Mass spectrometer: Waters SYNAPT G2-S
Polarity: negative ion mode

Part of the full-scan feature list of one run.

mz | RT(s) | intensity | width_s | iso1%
532.797 | 675 | 2.5e2 | 23 | -
802.727 | 675 | 1.7e2 | 36 | -
722.774 | 680 | 5.3e2 | 28 | -
486.870 | 680 | 3.7e2 | 73 | -
392.874 | 680 | 3.2e2 | 32 | -
224.999 | 680 | 2.9e2 | 84 | -
825.703 | 680 | 1.5e2 | 31 | -
311.199 | 680 | 1.5e2 | 25 | -
292.985 | 683 | 4.9e2 | 61 | -
843.744 | 683 | 2.0e2 | 28 | -
783.739 | 683 | 1.5e2 | 36 | -
271.063 | 687 | 4.5e2 | 97 | -
318.948 | 687 | 2.2e2 | 36 | -
736.745 | 691 | 8.0e2 | 79 | -
266.932 | 691 | 3.8e2 | 48 | -
558.796 | 691 | 3.8e2 | 36 | -
680.791 | 691 | 3.5e2 | 20 | -
773.797 | 691 | 3.5e2 | 21 | -
392.878 | 691 | 3.0e2 | 112 | -
838.727 | 691 | 2.5e2 | 44 | -
810.755 | 691 | 2.1e2 | 28 | -
512.922 | 691 | 1.9e2 | 91 | -
796.717 | 691 | 1.7e2 | 40 | -
381.229 | 695 | 8.9e2 | 35 | 26
654.786 | 695 | 4.1e2 | 36 | -
782.739 | 695 | 2.5e2 | 33 | -
848.713 | 700 | 3.8e2 | 33 | -
798.795 | 700 | 2.5e2 | 84 | -
834.719 | 700 | 2.4e2 | 64 | -
173.082 | 700 | 2.3e2 | 36 | -
847.703 | 700 | 2.0e2 | 36 | -
181.991 | 700 | 1.6e2 | 64 | -
796.693 | 700 | 1.4e2 | 40 | -
337.202 | 700 | 1.4e2 | 40 | -
600.781 | 703 | 3.3e2 | 116 | -
844.744 | 703 | 2.5e2 | 28 | -
558.800 | 708 | 5.1e2 | 121 | -
254.905 | 708 | 4.7e2 | 152 | -
560.796 | 708 | 3.8e2 | 116 | -
637.827 | 708 | 2.5e2 | 79 | -
